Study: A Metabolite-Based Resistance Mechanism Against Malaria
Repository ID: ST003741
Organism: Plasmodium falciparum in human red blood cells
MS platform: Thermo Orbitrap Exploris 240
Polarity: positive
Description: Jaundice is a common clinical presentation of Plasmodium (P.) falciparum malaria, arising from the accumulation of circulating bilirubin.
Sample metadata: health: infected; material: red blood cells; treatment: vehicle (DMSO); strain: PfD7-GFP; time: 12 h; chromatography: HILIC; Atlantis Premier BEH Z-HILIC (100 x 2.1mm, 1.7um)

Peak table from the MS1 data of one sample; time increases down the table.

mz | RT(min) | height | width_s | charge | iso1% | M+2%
357.2318 | 11.71 | 7.2e4 | 18 | - | - | -
137.0454 | 11.73 | 1.3e5 | 6 | - | - | -
841.5555 | 11.75 | 1.4e5 | 5 | - | - | -
797.3164 | 11.75 | 6.8e4 | 6 | - | - | -
796.9471 | 11.76 | 9.3e4 | 6 | - | - | -
446.2600 | 11.78 | 1.4e5 | 7 | 1 | 18 | -
357.2375 | 11.78 | 1.4e5 | 13 | 1 | 16 | -
223.6337 | 11.78 | 7.8e4 | 7 | - | - | -
179.6268 | 11.78 | 7.1e4 | 12 | - | - | -
797.0008 | 11.78 | 6.7e4 | 11 | - | - | -
118.0860 | 11.79 | 3.4e5 | 6 | - | - | -
358.2463 | 11.79 | 2.2e5 | 14 | - | - | -
797.1049 | 11.79 | 7.7e4 | 7 | - | - | -
253.0848 | 11.79 | 7.5e4 | 6 | - | - | -
309.1287 | 11.79 | 6.3e4 | 6 | - | - | -
408.9914 | 11.81 | 9.2e4 | 18 | - | - | -
490.2499 | 11.81 | 8.2e4 | 7 | - | - | -
111.0914 | 11.82 | 5.3e5 | 18 | - | - | -
428.0271 | 11.82 | 1.1e5 | 18 | - | - | -
891.0584 | 11.82 | 7.7e4 | 7 | - | - | -
189.1343 | 11.82 | 6.4e4 | 6 | - | - | -
387.0095 | 11.84 | 2.8e5 | 16 | - | - | -
303.0674 | 11.84 | 1.3e5 | 6 | - | - | -
214.6466 | 11.85 | 4.2e5 | 10 | 2 | 23 | -
719.0821 | 11.85 | 2.2e5 | 10 | 1 | 23 | -
428.2859 | 11.85 | 1.0e5 | 10 | 1 | 20 | -
797.2641 | 11.85 | 1.0e5 | 4 | - | - | -
697.1001 | 11.87 | 5.4e5 | 10 | 1 | 24 | 6
137.0455 | 11.87 | 4.8e5 | 14 | 1 | 6 | -
393.0176 | 11.87 | 2.1e5 | 17 | 1 | 13 | -
350.0509 | 11.87 | 9.0e4 | 13 | - | - | -
432.0560 | 11.87 | 7.8e4 | 6 | - | - | -
486.1045 | 11.87 | 6.0e4 | 7 | - | - | -
132.1016 | 11.88 | 4.1e5 | 375 | - | - | -
194.1171 | 11.88 | 2.9e5 | 9 | - | - | -
520.0377 | 11.88 | 1.2e5 | 8 | - | - | -
138.0579 | 11.88 | 8.9e4 | 7 | - | - | -
841.5000 | 11.88 | 8.7e4 | 10 | - | - | -
273.9878 | 11.88 | 7.1e4 | 9 | - | - | -
88.0391 | 11.88 | 7.0e4 | 8 | - | - | -
799.1567 | 11.88 | 6.0e4 | 9 | - | - | -
178.0083 | 11.90 | 1.2e5 | 10 | - | - | -
205.0815 | 11.91 | 1.2e5 | 7 | - | - | -
336.1396 | 11.95 | 2.2e5 | 6 | 1 | 13 | -
249.1077 | 11.96 | 1.8e5 | 7 | - | - | -
364.1166 | 11.99 | 5.9e4 | 6 | - | - | -
167.1539 | 12.04 | 5.6e5 | 4 | - | - | -
102.1275 | 12.04 | 5.0e5 | 11 | - | - | -
143.1540 | 12.04 | 4.7e5 | 4 | - | - | -
88.0754 | 12.04 | 4.4e5 | 19 | - | - | -
182.1648 | 12.04 | 3.9e5 | 4 | - | - | -
114.0911 | 12.04 | 2.8e5 | 5 | - | - | -
116.1067 | 12.04 | 2.6e5 | 4 | - | - | -
117.1384 | 12.04 | 2.5e5 | 4 | - | - | -
112.0948 | 12.04 | 2.4e5 | 4 | - | - | -
157.1332 | 12.04 | 2.1e5 | 5 | - | - | -
284.2062 | 12.04 | 2.0e5 | 5 | - | - | -
144.1380 | 12.04 | 1.8e5 | 4 | - | - | -
240.1801 | 12.04 | 1.8e5 | 15 | - | - | -
210.1961 | 12.04 | 1.8e5 | 5 | - | - | -
145.1697 | 12.04 | 1.5e5 | 4 | - | - | -
159.1488 | 12.04 | 1.4e5 | 4 | - | - | -
75.0932 | 12.04 | 1.4e5 | 4 | - | - | -
185.1645 | 12.04 | 1.0e5 | 5 | - | - | -
158.1649 | 12.04 | 1.0e5 | 6 | - | - | -
141.1384 | 12.04 | 9.1e4 | 4 | - | - | -
89.1071 | 12.04 | 8.9e4 | 5 | - | - | -
118.1224 | 12.04 | 8.6e4 | 6 | - | - | -
98.0962 | 12.04 | 8.1e4 | 6 | - | - | -
175.1437 | 12.05 | 5.4e5 | 4 | 1 | 14 | -
100.1118 | 12.05 | 2.0e5 | 230 | - | - | -
118.0860 | 12.07 | 4.3e5 | 20 | - | - | -
504.1229 | 12.07 | 2.6e5 | 9 | 1 | 22 | -
526.1047 | 12.07 | 1.1e5 | 9 | 1 | 17 | -
156.0804 | 12.08 | 2.1e5 | 9 | - | - | -
194.0322 | 12.08 | 1.9e5 | 7 | - | - | -
200.0402 | 12.08 | 1.7e5 | 10 | - | - | -
156.0798 | 12.08 | 1.4e5 | 6 | - | - | -
797.0527 | 12.08 | 1.3e5 | 7 | - | - | -
216.0141 | 12.08 | 7.7e4 | 11 | - | - | -
258.9993 | 12.08 | 7.5e4 | 9 | - | - | -
194.1171 | 12.10 | 3.8e5 | 20 | - | - | -
157.0734 | 12.10 | 2.9e5 | 7 | - | - | -
115.0878 | 12.10 | 2.6e5 | 9 | - | - | -
305.3026 | 12.10 | 1.8e5 | 362 | 1 | 13 | -
254.9933 | 12.10 | 1.7e5 | 10 | - | - | -
156.0728 | 12.10 | 1.5e5 | 7 | - | - | -
258.0014 | 12.10 | 1.5e5 | 10 | - | - | -
161.0932 | 12.10 | 1.4e5 | 8 | - | - | -
274.1029 | 12.10 | 1.4e5 | 7 | - | - | -
203.2226 | 12.10 | 1.3e5 | 9 | - | - | -
240.0287 | 12.10 | 1.1e5 | 10 | - | - | -
263.0821 | 12.10 | 8.2e4 | 7 | - | - | -
490.2497 | 12.12 | 4.0e5 | 8 | 1 | 21 | -
156.0811 | 12.12 | 1.8e5 | 4 | - | - | -
619.6865 | 12.12 | 1.6e5 | 28 | - | - | -
306.1289 | 12.12 | 1.3e5 | 6 | - | - | -
184.0785 | 12.12 | 1.2e5 | 7 | - | - | -
843.7781 | 12.12 | 8.6e4 | 8 | - | - | -
158.0806 | 12.12 | 8.5e4 | 9 | - | - | -
